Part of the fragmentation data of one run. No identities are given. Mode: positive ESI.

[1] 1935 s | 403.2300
mass=283.2897;height=1.00
mass=284.2845;height=0.24
mass=329.1675;height=0.27
mass=343.0049;height=0.04
mass=361.1274;height=0.03
mass=384.3322;height=0.05
mass=385.3047;height=0.12

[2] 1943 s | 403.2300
mass=283.2642;height=1.00
mass=284.2677;height=0.20
mass=384.2296;height=0.05

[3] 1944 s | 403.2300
mass=283.3080;height=1.00
mass=284.2635;height=0.27
mass=329.1331;height=0.28
mass=343.1772;height=0.04
mass=384.3399;height=0.05
mass=385.2983;height=0.15
mass=386.2201;height=0.03

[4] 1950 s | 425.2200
mass=123.0738;height=0.07
mass=209.1963;height=0.05
mass=251.0960;height=0.06
mass=253.1876;height=0.07
mass=265.0227;height=0.05
mass=267.0448;height=0.07
mass=281.1010;height=0.06
mass=293.1949;height=0.07
mass=295.0448;height=0.15
mass=337.2023;height=0.09
mass=365.1528;height=1.00
mass=366.1683;height=0.06
mass=367.2019;height=0.22
mass=379.2793;height=0.08
mass=389.3190;height=0.08
mass=406.4982;height=0.14
mass=407.2737;height=0.51
mass=408.3691;height=0.25

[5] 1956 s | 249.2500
mass=118.1116;height=0.29
mass=132.1768;height=1.00
mass=231.1317;height=0.10

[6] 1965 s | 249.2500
mass=118.0965;height=0.25
mass=132.1078;height=1.00
mass=231.1598;height=0.10

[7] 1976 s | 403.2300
mass=283.2642;height=1.00
mass=284.2675;height=0.21
mass=384.2295;height=0.05

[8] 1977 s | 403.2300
mass=283.2970;height=1.00
mass=284.2647;height=0.24
mass=329.1878;height=0.26
mass=343.1352;height=0.04
mass=384.3973;height=0.05
mass=385.3361;height=0.12
mass=386.2552;height=0.04

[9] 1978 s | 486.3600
mass=96.1134;height=0.61
mass=106.0499;height=0.73
mass=123.0421;height=0.95
mass=127.8361;height=0.61
mass=283.2617;height=1.00
mass=301.2094;height=0.80
mass=311.2973;height=0.83

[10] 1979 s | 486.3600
mass=396.3077;height=0.05
mass=398.3513;height=0.07
mass=399.2254;height=1.00
mass=400.9971;height=0.20
mass=411.2857;height=0.05
mass=426.2004;height=0.20
mass=427.0470;height=0.06
mass=428.2452;height=0.15
mass=440.4701;height=0.04
mass=441.3546;height=0.05
mass=442.3474;height=0.05
mass=443.2707;height=0.05
mass=450.2414;height=0.11
mass=451.3004;height=0.11
mass=459.3528;height=0.05
mass=468.1757;height=0.71
mass=469.2248;height=0.49
mass=477.1877;height=0.05

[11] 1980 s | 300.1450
mass=199.1323;height=0.52
mass=200.1456;height=0.51
mass=211.1860;height=0.06
mass=226.2251;height=0.06
mass=240.1644;height=0.24
mass=242.2040;height=0.07
mass=243.1249;height=0.06
mass=254.2543;height=0.13
mass=255.2157;height=0.04
mass=256.1890;height=0.09
mass=258.2941;height=0.14
mass=259.0723;height=0.06
mass=264.0977;height=0.08
mass=265.1005;height=0.07
mass=269.8684;height=0.06
mass=272.2705;height=0.11
mass=282.1360;height=0.69
mass=283.1506;height=1.00

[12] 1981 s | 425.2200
mass=211.2221;height=0.05
mass=237.2172;height=0.06
mass=239.1843;height=0.05
mass=267.2305;height=0.06
mass=295.2573;height=0.10
mass=309.2784;height=0.07
mass=323.0092;height=0.07
mass=337.2515;height=0.10
mass=351.1967;height=0.06
mass=365.2535;height=1.00
mass=367.1922;height=0.16
mass=369.1703;height=0.05
mass=379.4143;height=0.06
mass=383.2150;height=0.08
mass=389.2794;height=0.06
mass=406.4418;height=0.13
mass=407.3198;height=0.51
mass=408.3488;height=0.20

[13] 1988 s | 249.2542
mass=118.1432;height=0.28
mass=132.1298;height=1.00
mass=231.1638;height=0.11

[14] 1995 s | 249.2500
mass=118.0828;height=0.30
mass=132.1140;height=1.00
mass=189.1386;height=0.03
mass=231.1606;height=0.10

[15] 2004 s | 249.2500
mass=118.1127;height=0.24
mass=132.1313;height=1.00
mass=231.1006;height=0.11

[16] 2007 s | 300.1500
mass=199.1680;height=0.52
mass=200.1476;height=0.40
mass=211.1879;height=0.05
mass=225.2473;height=0.05
mass=226.2085;height=0.10
mass=240.2215;height=0.16
mass=242.1104;height=0.13
mass=244.1756;height=0.06
mass=253.2964;height=0.07
mass=254.2162;height=0.07
mass=256.1416;height=0.06
mass=258.1123;height=0.08
mass=258.9592;height=0.05
mass=264.1470;height=0.06
mass=265.2701;height=0.07
mass=272.1666;height=0.07
mass=282.2007;height=0.88
mass=283.1800;height=1.00

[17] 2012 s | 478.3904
mass=365.2009;height=0.10
mass=391.3206;height=0.09
mass=393.1123;height=0.17
mass=415.2737;height=0.09
mass=417.4026;height=0.13
mass=418.1645;height=0.31
mass=419.1392;height=0.28
mass=420.1894;height=0.17
mass=421.1963;height=0.21
mass=433.4643;height=0.12
mass=435.2250;height=0.11
mass=437.2388;height=0.10
mass=442.2194;height=0.13
mass=443.2440;height=0.32
mass=459.5026;height=0.20
mass=460.3974;height=0.75
mass=461.2813;height=1.00
mass=469.5128;height=0.12

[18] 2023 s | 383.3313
mass=123.1227;height=0.06
mass=157.1195;height=0.10
mass=163.1987;height=0.06
mass=239.2590;height=0.08
mass=247.2753;height=0.10
mass=251.1326;height=0.08
mass=253.1454;height=0.17
mass=295.1616;height=0.15
mass=301.2934;height=0.10
mass=309.2900;height=0.09
mass=323.1526;height=0.32
mass=325.1653;height=0.10
mass=327.1052;height=0.24
mass=337.1292;height=0.08
mass=347.2503;height=0.07
mass=355.3319;height=0.06
mass=365.2904;height=1.00
mass=366.2580;height=0.10

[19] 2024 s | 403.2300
mass=283.2641;height=1.00
mass=284.2676;height=0.21
mass=384.2291;height=0.05

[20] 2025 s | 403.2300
mass=283.2674;height=1.00
mass=284.2677;height=0.25
mass=329.1237;height=0.29
mass=343.1251;height=0.04
mass=384.3419;height=0.06
mass=385.2961;height=0.13
mass=386.2302;height=0.04

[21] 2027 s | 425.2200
mass=123.0844;height=0.06
mass=237.0976;height=0.08
mass=251.1879;height=0.06
mass=267.1396;height=0.06
mass=281.2034;height=0.08
mass=295.1139;height=0.16
mass=311.2779;height=0.06
mass=337.2228;height=0.10
mass=351.2133;height=0.07
mass=364.4395;height=0.07
mass=365.1894;height=1.00
mass=367.1336;height=0.13
mass=379.3312;height=0.06
mass=383.2815;height=0.06
mass=389.3116;height=0.06
mass=406.3666;height=0.11
mass=407.2675;height=0.56
mass=408.2747;height=0.17

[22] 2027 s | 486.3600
mass=90.9159;height=0.45
mass=106.0505;height=0.69
mass=229.7609;height=0.46
mass=236.1382;height=0.48
mass=260.1907;height=0.53
mass=265.1413;height=1.00
mass=283.2645;height=0.51
mass=301.2098;height=0.54
mass=343.1277;height=0.57
mass=349.8817;height=0.52
mass=374.1578;height=0.50
mass=417.9406;height=0.47
mass=445.9220;height=0.43

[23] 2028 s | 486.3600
mass=255.2320;height=0.05
mass=283.1345;height=0.05
mass=311.2713;height=0.04
mass=370.0805;height=0.04
mass=398.1446;height=0.06
mass=399.2464;height=0.90
mass=401.1501;height=0.16
mass=426.3099;height=0.20
mass=427.2995;height=0.05
mass=428.1534;height=0.12
mass=429.1574;height=0.06
mass=441.3383;height=0.05
mass=450.2560;height=0.05
mass=451.3036;height=0.11
mass=468.2602;height=0.56
mass=469.2696;height=0.51
mass=478.0646;height=0.05
mass=486.3535;height=1.00

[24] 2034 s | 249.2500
mass=118.0863;height=0.32
mass=132.1063;height=1.00
mass=231.1624;height=0.13

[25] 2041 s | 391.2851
mass=71.0757;height=0.17
mass=113.0661;height=0.27
mass=114.1174;height=0.10
mass=149.0023;height=1.00
mass=149.9999;height=0.50
mass=166.9702;height=0.24
mass=168.0072;height=0.10
mass=261.1894;height=0.06
mass=262.1403;height=0.15
mass=279.1597;height=0.40
mass=280.1453;height=0.83
mass=332.1740;height=0.10
mass=334.2309;height=0.05
mass=357.2445;height=0.05
mass=373.4053;height=0.12
mass=374.2651;height=0.25
mass=375.1626;height=0.19
mass=391.2818;height=0.55

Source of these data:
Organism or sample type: Homo sapiens
Acquired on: LTQ Velos ETD
Preparation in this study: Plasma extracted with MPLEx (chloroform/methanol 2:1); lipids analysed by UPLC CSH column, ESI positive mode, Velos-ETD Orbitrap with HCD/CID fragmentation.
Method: LC-MS/MS lipidomics, positive mode
Material: blood plasma
Title: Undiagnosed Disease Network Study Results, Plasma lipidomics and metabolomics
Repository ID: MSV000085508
